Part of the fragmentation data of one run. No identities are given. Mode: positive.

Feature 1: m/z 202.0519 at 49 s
{"data": [[202.052,43],[140.106,20],[137.982,5],[124.105,5],[123.099,8],[122.095,100],[119.974,8],[119.016,15],[115.977,6],[102.097,5]]}

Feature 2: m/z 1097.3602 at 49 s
{"data": [[739.235,20],[562.175,10],[561.177,17],[560.175,77],[383.113,11],[382.116,13],[381.113,88],[220.063,20],[203.053,7],[202.052,100]]}

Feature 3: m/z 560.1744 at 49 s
{"data": [[382.121,4],[381.114,27],[301.160,5],[268.939,4],[220.061,24],[203.055,10],[202.051,100],[122.095,36],[119.973,5],[83.086,12]]}

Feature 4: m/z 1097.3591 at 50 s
{"data": [[739.235,20],[562.174,10],[561.177,14],[560.175,75],[383.110,8],[382.116,15],[381.113,87],[220.062,19],[203.054,7],[202.052,100]]}

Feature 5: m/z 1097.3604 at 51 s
{"data": [[739.236,20],[562.173,13],[561.177,16],[560.174,75],[383.109,7],[382.115,12],[381.113,88],[220.063,20],[203.054,7],[202.052,100]]}

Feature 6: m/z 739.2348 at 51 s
{"data": [[560.175,10],[468.142,12],[383.106,10],[382.118,16],[381.114,100],[220.062,26],[203.054,8],[202.052,96],[122.095,15],[83.086,10]]}

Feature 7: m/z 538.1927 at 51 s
{"data": [[361.123,4],[360.135,12],[359.133,75],[199.082,3],[198.080,16],[182.067,4],[181.073,4],[180.070,45],[84.090,7],[83.086,100]]}

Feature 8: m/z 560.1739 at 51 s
{"data": [[383.110,4],[382.108,3],[381.113,28],[346.072,3],[222.060,3],[220.062,28],[203.056,6],[202.052,100],[122.095,31],[83.086,6]]}

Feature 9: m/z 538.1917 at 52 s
{"data": [[361.133,7],[360.133,11],[359.131,60],[277.053,4],[221.093,3],[198.078,14],[182.077,3],[180.070,46],[84.088,4],[83.086,100]]}

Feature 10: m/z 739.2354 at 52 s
{"data": [[560.173,15],[512.078,8],[468.137,5],[383.114,9],[382.113,17],[381.113,100],[220.062,28],[202.051,98],[122.095,19],[83.086,9]]}

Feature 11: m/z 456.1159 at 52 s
{"data": [[433.098,100],[366.995,17],[351.018,29],[313.086,15],[268.945,30],[188.986,45],[171.961,20],[170.973,20],[153.948,19],[152.966,17]]}

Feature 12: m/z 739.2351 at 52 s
{"data": [[560.179,10],[468.136,8],[383.107,9],[382.111,19],[381.113,85],[220.062,32],[203.052,11],[202.052,100],[122.095,21],[83.086,8]]}

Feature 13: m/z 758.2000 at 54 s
{"data": [[596.138,23],[595.155,22],[594.152,100],[579.132,26],[433.106,27],[418.088,21],[351.020,22],[268.944,54],[224.033,65],[188.988,23]]}

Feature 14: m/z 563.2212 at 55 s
{"data": [[382.122,10],[381.120,35],[220.061,52],[205.101,34],[205.043,16],[204.048,11],[203.055,14],[202.051,100],[188.071,20],[122.094,39]]}

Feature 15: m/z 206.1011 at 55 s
{"data": [[189.075,17],[188.071,100],[170.063,6],[159.093,9],[147.066,6],[146.060,58],[144.083,11],[143.072,6],[132.082,4],[118.065,11]]}

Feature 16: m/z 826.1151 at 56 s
{"data": [[746.994,6],[644.011,11],[623.030,14],[622.028,100],[477.988,8],[467.664,8],[206.102,6],[205.101,38],[188.072,16],[146.059,6]]}

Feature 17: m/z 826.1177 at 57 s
{"data": [[623.034,23],[622.029,100],[540.011,10],[477.986,6],[290.938,5],[206.102,8],[205.099,25],[189.073,9],[188.069,22],[146.062,12]]}

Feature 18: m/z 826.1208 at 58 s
{"data": [[624.021,4],[623.040,23],[622.029,100],[540.004,9],[475.987,5],[245.943,4],[205.099,34],[203.048,4],[188.074,22],[132.084,5]]}

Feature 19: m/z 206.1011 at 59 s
{"data": [[189.074,11],[188.071,100],[170.060,6],[159.092,7],[147.064,4],[146.061,39],[144.081,11],[143.072,4],[132.081,6],[118.066,10]]}

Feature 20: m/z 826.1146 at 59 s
{"data": [[623.032,29],[622.033,100],[621.944,7],[553.577,6],[540.011,7],[269.944,6],[206.103,10],[205.100,16],[188.071,31],[146.060,12]]}

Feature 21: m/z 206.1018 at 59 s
{"data": [[189.075,13],[188.071,100],[159.091,6],[147.064,3],[146.061,29],[144.082,9],[143.073,2],[132.082,5],[130.065,3],[118.065,8]]}

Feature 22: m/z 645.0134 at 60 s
{"data": [[645.019,100],[609.024,42],[543.951,43],[476.737,61],[451.455,66],[450.111,52],[442.822,46],[434.036,43],[265.911,40],[205.102,48]]}

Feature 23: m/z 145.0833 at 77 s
{"data": [[142.073,69],[133.030,89],[125.021,61],[122.017,100],[117.050,72],[116.995,75],[103.050,58],[102.973,97],[91.048,69],[84.960,58]]}

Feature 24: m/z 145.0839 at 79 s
{"data": [[145.085,96],[143.073,56],[123.008,45],[122.020,100],[121.999,52],[117.068,54],[111.094,32],[104.045,49],[84.960,81],[81.037,47]]}

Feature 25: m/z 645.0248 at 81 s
{"data": [[541.808,57],[536.801,56],[529.795,65],[473.849,57],[450.929,52],[409.934,100],[383.433,63],[382.423,57],[370.012,59],[277.045,52]]}

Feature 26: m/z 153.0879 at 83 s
{"data": [[153.085,14],[146.968,5],[142.972,5],[142.034,10],[134.941,6],[126.091,7],[124.989,5],[117.032,7],[107.049,100]]}

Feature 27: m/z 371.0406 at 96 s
{"data": [[371.041,24],[369.356,18],[311.947,11],[291.086,33],[287.012,11],[283.843,12],[242.956,10],[163.037,14],[147.044,13],[139.040,100]]}

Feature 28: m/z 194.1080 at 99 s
{"data": [[190.957,15],[170.045,27],[161.011,24],[135.044,100],[111.080,15],[98.019,18],[91.055,22]]}

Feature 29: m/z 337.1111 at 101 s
{"data": [[335.153,22],[335.055,19],[324.898,23],[317.185,20],[232.135,19],[204.102,20],[161.088,23],[145.084,21],[130.066,100],[117.069,25]]}

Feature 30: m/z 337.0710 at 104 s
{"data": [[337.075,100],[317.122,23],[296.928,23],[270.820,26],[240.860,27],[237.061,21],[194.087,25],[177.037,25],[137.062,21],[130.065,22]]}

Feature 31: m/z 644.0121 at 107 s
{"data": [[644.020,100],[622.027,10],[548.339,9],[500.077,11],[400.083,10],[392.039,11],[337.966,11],[291.092,11],[260.894,12],[156.063,13]]}

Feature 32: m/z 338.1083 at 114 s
{"data": [[338.106,100],[315.680,25],[313.217,38],[306.283,33],[296.888,25],[229.034,25],[225.061,32],[189.006,26],[130.064,79],[120.081,86]]}

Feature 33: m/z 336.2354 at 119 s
{"data": [[332.905,38],[319.202,100],[269.027,39],[242.927,49],[224.939,37],[206.118,65],[203.013,28],[187.049,27],[173.125,35],[125.035,27]]}

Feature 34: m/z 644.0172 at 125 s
{"data": [[644.010,100],[641.220,9],[584.110,10],[487.938,11],[487.525,8],[450.414,8],[390.041,13],[271.097,8],[188.913,8],[131.078,8]]}

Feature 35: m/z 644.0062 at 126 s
{"data": [[644.012,100],[639.794,9],[622.040,11],[571.431,11],[568.005,10],[530.014,9],[492.400,9],[476.953,11],[350.880,9],[309.980,10]]}

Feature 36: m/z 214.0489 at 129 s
{"data": [[214.049,100],[202.009,11],[162.001,11],[149.938,7],[143.999,24],[143.975,8],[141.057,11],[131.067,16],[126.020,6],[75.945,8]]}

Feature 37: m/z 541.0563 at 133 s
{"data": [[403.150,9],[283.080,7],[272.030,10],[271.033,100],[205.050,6],[180.969,7],[163.038,6],[156.012,69],[134.069,9],[92.051,6]]}

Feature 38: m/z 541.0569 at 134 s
{"data": [[504.660,6],[413.138,6],[407.034,6],[275.129,6],[272.033,16],[271.080,7],[271.031,100],[182.999,5],[156.013,58],[133.064,11]]}

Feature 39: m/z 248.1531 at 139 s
{"data": [[248.152,61],[229.202,36],[227.105,7],[226.092,18],[225.092,100],[210.069,16],[155.118,25],[131.047,10],[119.055,12],[113.074,11]]}

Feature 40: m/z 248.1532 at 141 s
{"data": [[248.153,100],[230.205,9],[229.203,49],[226.094,21],[225.092,98],[212.176,9],[210.067,8],[155.119,31],[119.050,9],[112.111,8]]}

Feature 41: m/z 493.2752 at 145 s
{"data": [[493.280,100],[373.671,11],[317.088,12],[265.088,19],[251.069,27],[237.095,11],[225.089,14],[156.120,13],[155.116,10],[129.142,10]]}

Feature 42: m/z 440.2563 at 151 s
{"data": [[440.252,100],[411.015,8],[337.226,10],[303.874,10],[294.218,33],[277.190,20],[218.127,8],[206.119,22],[147.045,37],[120.080,8]]}

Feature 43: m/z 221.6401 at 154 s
{"data": [[206.121,38],[163.044,7],[149.059,4],[133.110,4],[130.065,9],[129.106,5],[121.063,5],[115.976,4],[108.057,8],[107.050,100]]}

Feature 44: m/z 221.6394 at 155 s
{"data": [[220.102,5],[219.023,5],[208.119,6],[206.116,84],[182.045,6],[170.051,6],[164.025,5],[149.060,12],[108.053,14],[107.050,100]]}

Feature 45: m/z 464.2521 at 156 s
{"data": [[464.249,100],[450.884,3],[402.996,4],[355.685,4],[341.109,4],[333.031,4],[312.973,3],[184.075,3],[149.100,3],[134.095,4]]}

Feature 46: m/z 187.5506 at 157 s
{"data": [[185.047,21],[181.955,23],[181.886,6],[176.043,100],[173.048,7],[167.038,7],[139.038,22],[133.064,18],[131.971,8],[114.958,6]]}

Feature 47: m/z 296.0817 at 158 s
{"data": [[296.078,26],[287.076,10],[277.105,15],[261.028,17],[243.022,11],[219.020,11],[211.029,12],[201.009,12],[139.040,100],[133.067,61]]}

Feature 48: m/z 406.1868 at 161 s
{"data": [[353.096,11],[303.123,100],[289.112,36],[285.108,26],[272.043,11],[271.108,11],[230.077,11],[195.091,19],[165.056,39],[133.064,23]]}

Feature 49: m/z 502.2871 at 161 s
{"data": [[502.288,100],[457.125,10],[394.211,16],[375.675,10],[341.089,10],[322.862,10],[287.007,12],[236.129,39],[147.009,10],[137.061,13]]}

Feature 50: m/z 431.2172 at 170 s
{"data": [[431.215,100],[429.220,9],[314.065,11],[299.123,10],[267.174,24],[253.154,12],[251.148,9],[250.142,15],[137.061,29],[116.068,10]]}

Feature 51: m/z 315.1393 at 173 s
{"data": [[315.137,37],[313.148,16],[293.125,20],[268.110,8],[245.068,8],[224.106,9],[198.077,7],[176.992,7],[149.060,100],[140.072,7]]}

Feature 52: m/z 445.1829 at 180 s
{"data": [[445.185,100],[430.097,9],[407.314,8],[387.025,15],[356.981,11],[321.204,12],[245.074,8],[243.137,8],[215.182,8],[179.070,11]]}

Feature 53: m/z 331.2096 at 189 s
{"data": [[331.209,100],[329.190,8],[318.957,2],[306.062,2],[251.170,3],[177.057,2],[157.068,3],[149.061,10],[139.085,2],[139.041,2]]}

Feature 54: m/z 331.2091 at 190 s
{"data": [[331.210,100],[329.193,13],[309.977,2],[281.077,2],[237.028,2],[221.091,2],[209.061,2],[166.003,3],[149.061,10],[123.044,2]]}

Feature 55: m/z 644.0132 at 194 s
{"data": [[644.007,100],[602.027,9],[534.287,10],[503.947,9],[409.024,9],[366.999,9],[336.182,9],[310.967,10],[256.061,14],[218.143,9]]}

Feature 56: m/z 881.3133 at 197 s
{"data": [[757.235,30],[756.228,57],[592.150,18],[591.230,12],[591.154,100],[466.155,19],[421.092,17],[303.173,43],[180.101,22],[139.038,11]]}

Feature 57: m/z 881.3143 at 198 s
{"data": [[757.226,38],[756.231,100],[592.148,35],[591.230,25],[591.151,74],[466.146,17],[303.171,48],[301.070,21],[283.061,19],[139.039,34]]}

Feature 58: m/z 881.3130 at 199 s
{"data": [[757.225,22],[756.230,100],[592.157,23],[591.146,38],[466.155,20],[435.129,18],[434.127,27],[303.167,17],[180.103,20],[139.041,30]]}

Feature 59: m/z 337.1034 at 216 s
{"data": [[337.105,100],[331.215,7],[325.143,6],[324.142,42],[315.136,10],[293.113,7],[207.066,5],[126.089,6],[125.086,5],[124.074,20]]}

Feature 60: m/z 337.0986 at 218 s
{"data": [[324.142,100],[324.092,20],[316.142,25],[314.911,17],[277.988,17],[245.067,16],[225.128,16],[126.090,41],[125.084,33],[124.079,36]]}

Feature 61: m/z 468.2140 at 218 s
{"data": [[468.211,16],[417.135,9],[390.073,8],[346.151,10],[345.146,100],[310.235,9],[285.113,9],[272.110,9],[267.114,10],[145.101,8]]}

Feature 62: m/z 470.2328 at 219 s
{"data": [[470.231,16],[448.730,6],[428.212,6],[346.154,24],[346.092,7],[345.147,100],[266.128,7],[239.120,6],[191.145,8],[137.069,7]]}

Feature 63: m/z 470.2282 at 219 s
{"data": [[470.232,36],[468.311,22],[468.243,11],[439.005,9],[433.329,9],[346.147,15],[345.144,100],[199.128,11],[125.101,8],[120.083,10]]}

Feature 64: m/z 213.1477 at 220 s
{"data": [[213.146,100],[195.174,7],[195.134,10],[191.105,9],[190.090,14],[186.019,14],[143.993,10],[125.989,13],[121.094,8],[106.075,8]]}

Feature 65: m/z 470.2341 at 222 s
{"data": [[468.316,23],[415.307,13],[397.300,10],[345.142,100],[317.148,16],[305.206,13],[299.142,10],[267.113,12],[213.119,13],[171.100,12]]}

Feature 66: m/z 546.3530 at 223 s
{"data": [[546.350,100],[528.344,11],[516.526,11],[510.336,9],[492.331,14],[402.424,10],[384.026,10],[276.097,9],[203.872,9],[194.996,11]]}

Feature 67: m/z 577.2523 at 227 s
{"data": [[575.595,49],[575.312,39],[560.235,40],[529.190,50],[506.814,38],[477.850,50],[435.166,100],[434.154,47],[328.120,83],[285.094,39]]}

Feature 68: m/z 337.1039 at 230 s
{"data": [[337.104,100],[335.152,6],[324.138,10],[250.148,4],[247.082,4],[222.032,5],[193.103,5],[176.941,4],[126.092,10],[83.090,6]]}

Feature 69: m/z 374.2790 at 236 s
{"data": [[374.278,7],[356.267,32],[355.264,100],[337.256,6],[261.184,5],[247.166,5],[213.166,7],[171.118,5],[145.101,9],[119.085,6]]}

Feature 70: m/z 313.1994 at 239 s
{"data": [[313.197,100],[310.293,10],[305.923,9],[289.005,9],[275.116,10],[273.130,11],[262.108,9],[255.210,8],[149.060,63],[105.034,14]]}

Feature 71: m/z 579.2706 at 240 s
{"data": [[577.252,46],[455.190,39],[454.185,100],[436.174,22],[292.172,19],[291.170,43],[289.109,59],[271.105,19],[166.083,22],[151.036,15]]}

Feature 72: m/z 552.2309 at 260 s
{"data": [[531.211,13],[530.214,13],[529.216,100],[511.205,19],[493.197,30],[432.260,13],[431.250,20],[414.235,12],[413.237,51],[395.222,16]]}

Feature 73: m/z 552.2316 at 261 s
{"data": [[531.217,14],[530.218,33],[529.216,100],[511.205,37],[493.194,16],[431.250,22],[414.243,10],[413.241,51],[396.230,12],[395.226,30]]}

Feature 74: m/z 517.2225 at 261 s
{"data": [[517.220,42],[514.214,7],[495.031,9],[435.270,9],[357.280,7],[228.064,5],[162.112,10],[151.005,6],[142.939,100],[120.082,5]]}

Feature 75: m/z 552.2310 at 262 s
{"data": [[530.221,21],[529.217,100],[512.209,9],[511.201,30],[494.197,9],[493.196,33],[431.247,18],[414.239,12],[413.239,52],[395.225,24]]}

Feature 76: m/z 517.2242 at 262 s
{"data": [[517.227,81],[414.417,9],[389.210,10],[360.692,9],[287.147,10],[163.149,9],[162.112,39],[142.940,100],[140.071,19],[85.098,9]]}

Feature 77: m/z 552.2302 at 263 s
{"data": [[531.219,15],[530.221,25],[529.216,100],[512.208,12],[511.204,33],[493.197,29],[431.246,22],[414.244,12],[413.238,76],[395.228,21]]}

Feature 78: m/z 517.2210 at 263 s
{"data": [[517.221,95],[441.943,11],[357.044,10],[332.145,9],[188.118,10],[187.119,12],[181.111,9],[162.114,9],[160.948,16],[142.941,100]]}

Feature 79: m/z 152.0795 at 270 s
{"data": [[150.074,30],[139.986,25],[138.070,100],[134.940,28],[133.053,24],[130.019,26],[129.060,85],[128.988,41],[127.039,39],[111.980,28]]}

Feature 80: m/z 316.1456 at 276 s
{"data": [[304.170,9],[303.168,27],[258.063,10],[240.058,18],[223.049,7],[204.036,11],[180.103,100],[178.054,7],[149.059,22],[124.077,8]]}

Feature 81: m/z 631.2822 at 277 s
{"data": [[631.280,100],[629.271,11],[452.188,14],[400.132,13],[377.145,11],[365.143,42],[347.130,35],[303.174,15],[272.076,13],[180.100,10]]}

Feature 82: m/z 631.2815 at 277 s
{"data": [[631.281,100],[509.163,14],[508.210,18],[399.123,12],[366.137,19],[365.140,53],[347.133,39],[329.117,22],[254.074,12],[180.107,11]]}

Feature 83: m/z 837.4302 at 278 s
{"data": [[837.438,100],[833.418,9],[810.428,13],[809.426,26],[792.435,20],[791.423,33],[775.457,19],[678.389,15],[677.392,39],[632.305,11]]}

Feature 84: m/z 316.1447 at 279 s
{"data": [[316.145,7],[303.174,37],[258.067,16],[240.056,15],[222.043,10],[204.033,11],[181.108,10],[180.103,100],[149.059,16],[138.091,9]]}

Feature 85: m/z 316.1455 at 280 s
{"data": [[304.172,8],[303.172,38],[258.065,11],[240.054,24],[222.046,17],[181.108,11],[180.103,100],[178.056,8],[149.061,20],[134.098,7]]}

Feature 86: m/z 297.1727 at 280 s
{"data": [[271.144,30],[235.133,60],[180.103,94],[166.087,100],[164.072,23],[154.076,76],[131.074,64],[126.091,51],[125.084,37],[124.078,15]]}

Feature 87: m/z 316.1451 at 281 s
{"data": [[304.168,8],[303.169,34],[240.054,23],[222.047,16],[181.109,15],[180.103,100],[178.054,9],[150.060,7],[149.061,22],[124.076,25]]}

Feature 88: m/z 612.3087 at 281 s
{"data": [[365.141,15],[347.131,15],[325.156,45],[314.158,10],[313.153,100],[304.170,10],[303.169,21],[281.168,8],[202.087,80],[180.104,23]]}

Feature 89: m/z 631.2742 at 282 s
{"data": [[452.215,15],[383.120,15],[377.141,20],[365.143,100],[347.127,79],[329.118,21],[303.171,18],[254.068,16],[242.059,17],[240.055,19]]}

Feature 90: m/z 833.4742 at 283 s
{"data": [[833.466,100],[805.005,9],[772.175,12],[742.911,8],[722.308,9],[719.824,9],[612.979,10],[607.167,10],[173.040,9],[123.994,8]]}

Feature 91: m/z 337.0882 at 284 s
{"data": [[335.218,32],[317.149,28],[304.164,33],[285.716,28],[278.194,39],[258.064,39],[240.055,59],[187.077,27],[180.102,100],[173.893,28]]}

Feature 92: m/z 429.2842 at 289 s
{"data": [[429.283,100],[413.332,14],[413.293,11],[385.006,11],[372.004,8],[355.070,9],[219.033,10],[213.170,14],[189.009,10],[81.068,9]]}

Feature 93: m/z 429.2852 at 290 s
{"data": [[429.285,100],[341.704,9],[305.137,10],[287.221,9],[276.336,9],[241.195,10],[240.923,9],[229.026,9],[181.057,11],[113.093,10]]}

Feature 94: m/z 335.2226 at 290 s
{"data": [[333.199,69],[324.125,71],[312.174,67],[299.241,95],[224.109,67],[187.149,76],[180.104,100],[179.082,71],[165.013,62],[115.076,79]]}

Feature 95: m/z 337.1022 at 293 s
{"data": [[337.105,100],[323.259,6],[317.155,5],[316.143,6],[307.690,6],[212.108,6],[201.862,5],[200.030,5],[132.075,5],[121.099,5]]}

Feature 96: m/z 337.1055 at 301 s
{"data": [[337.103,100],[316.143,5],[314.006,5],[313.067,5],[306.860,4],[303.180,5],[293.956,5],[255.138,5],[250.061,5],[149.066,5]]}

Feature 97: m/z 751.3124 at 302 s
{"data": [[692.994,5],[591.020,4],[472.188,4],[461.189,6],[438.201,25],[437.197,100],[337.104,17],[303.138,4],[230.998,6],[142.941,5]]}

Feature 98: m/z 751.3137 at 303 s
{"data": [[730.354,9],[639.969,9],[575.332,9],[525.429,10],[438.190,29],[437.194,100],[213.068,10],[164.115,13],[151.979,9],[136.997,14]]}

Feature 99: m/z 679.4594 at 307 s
{"data": [[679.464,100],[676.831,2],[657.013,3],[655.333,3],[639.281,2],[614.944,2],[600.511,2],[463.101,3],[365.135,3],[360.157,3]]}

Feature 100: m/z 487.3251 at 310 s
{"data": [[487.325,100],[485.272,15],[449.258,24],[447.204,11],[426.205,12],[394.948,12],[375.701,11],[373.123,14],[324.168,12],[162.113,40]]}

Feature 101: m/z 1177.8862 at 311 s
{"data": [[788.601,3],[787.595,5],[786.596,17],[785.595,34],[393.300,3],[376.297,3],[375.290,11],[359.288,5],[358.282,26],[357.281,100]]}

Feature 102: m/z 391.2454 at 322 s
{"data": [[391.245,100],[387.752,10],[362.054,9],[320.046,9],[299.144,8],[292.022,8],[227.020,13],[189.167,14],[184.975,11],[181.084,10]]}

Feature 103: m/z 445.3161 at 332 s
{"data": [[445.315,100],[419.173,9],[381.921,8],[368.124,8],[301.270,6],[300.033,9],[209.188,6],[184.973,6],[134.019,7],[86.103,6]]}

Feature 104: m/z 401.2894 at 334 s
{"data": [[401.290,100],[386.452,7],[378.005,7],[376.999,11],[323.161,6],[311.197,6],[255.144,7],[196.065,6],[149.062,11],[115.934,6]]}

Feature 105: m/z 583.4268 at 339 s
{"data": [[583.428,100],[348.212,7],[347.212,63],[331.205,3],[330.203,18],[329.200,89],[312.195,23],[311.191,85],[294.183,3],[293.182,16]]}

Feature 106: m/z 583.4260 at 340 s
{"data": [[583.424,95],[348.221,11],[347.211,32],[334.205,5],[330.208,9],[329.202,100],[312.190,6],[311.190,61],[294.176,5],[293.179,19]]}

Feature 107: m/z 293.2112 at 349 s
{"data": [[293.212,100],[276.196,3],[225.082,3],[205.159,3],[167.148,3],[147.122,4],[118.919,4],[117.070,3],[107.047,4],[84.081,3]]}

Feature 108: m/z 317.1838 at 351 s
{"data": [[315.193,15],[271.163,25],[233.035,12],[184.052,100],[149.062,55],[149.013,20],[147.035,33],[138.027,14],[120.024,23],[105.034,19]]}

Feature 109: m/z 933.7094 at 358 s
{"data": [[637.463,9],[636.462,40],[635.458,97],[373.227,9],[356.221,21],[355.217,100],[343.224,12],[338.210,10],[337.206,50],[261.102,9]]}

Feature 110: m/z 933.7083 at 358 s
{"data": [[637.458,9],[636.463,35],[635.458,100],[373.226,9],[356.222,18],[355.216,96],[343.225,9],[337.207,56],[319.194,8],[261.104,13]]}

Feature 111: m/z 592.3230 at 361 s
{"data": [[592.315,9],[467.234,6],[466.239,14],[343.169,13],[303.174,39],[302.159,23],[301.155,100],[299.140,12],[213.141,6],[180.103,37]]}

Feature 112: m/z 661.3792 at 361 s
{"data": [[661.378,100],[659.303,7],[641.098,9],[613.602,11],[609.152,8],[581.205,7],[415.187,12],[341.148,7],[217.077,8],[162.003,8]]}

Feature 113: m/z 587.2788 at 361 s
{"data": [[466.232,12],[464.224,9],[343.166,9],[303.172,23],[302.159,13],[301.155,100],[300.143,18],[299.140,84],[273.158,10],[180.104,48]]}

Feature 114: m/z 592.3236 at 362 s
{"data": [[467.240,5],[466.233,12],[343.168,6],[304.171,5],[303.172,32],[302.160,27],[301.156,100],[300.145,9],[299.139,12],[180.103,21]]}

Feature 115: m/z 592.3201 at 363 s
{"data": [[592.319,6],[466.232,8],[343.166,13],[303.173,37],[302.158,19],[301.157,100],[299.141,14],[273.162,4],[181.105,5],[180.103,37]]}

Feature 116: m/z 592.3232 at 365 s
{"data": [[592.318,12],[466.237,8],[343.165,10],[304.175,11],[303.171,37],[302.157,29],[301.156,100],[300.147,5],[299.137,14],[180.103,11]]}

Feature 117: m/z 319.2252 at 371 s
{"data": [[319.225,100],[317.366,6],[304.122,6],[292.062,6],[286.163,8],[245.118,7],[241.084,6],[227.137,6],[180.109,5],[133.971,6]]}

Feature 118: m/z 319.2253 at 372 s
{"data": [[319.225,100],[286.910,4],[275.150,5],[274.258,6],[256.269,5],[255.130,4],[176.893,8],[121.024,10],[118.116,8],[104.110,7]]}

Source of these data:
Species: Homo sapiens
Mass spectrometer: impact
Study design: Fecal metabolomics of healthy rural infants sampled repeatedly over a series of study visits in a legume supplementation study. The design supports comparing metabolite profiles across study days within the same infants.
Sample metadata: time: day 2; extract: ethanol-water (9:1); material: feces; clinical group: healthy; method: C18 reverse phase, ESI positive, Maxis Impact HD
Dataset: Malawi Legume Study
Keywords: Stool, metabolomics
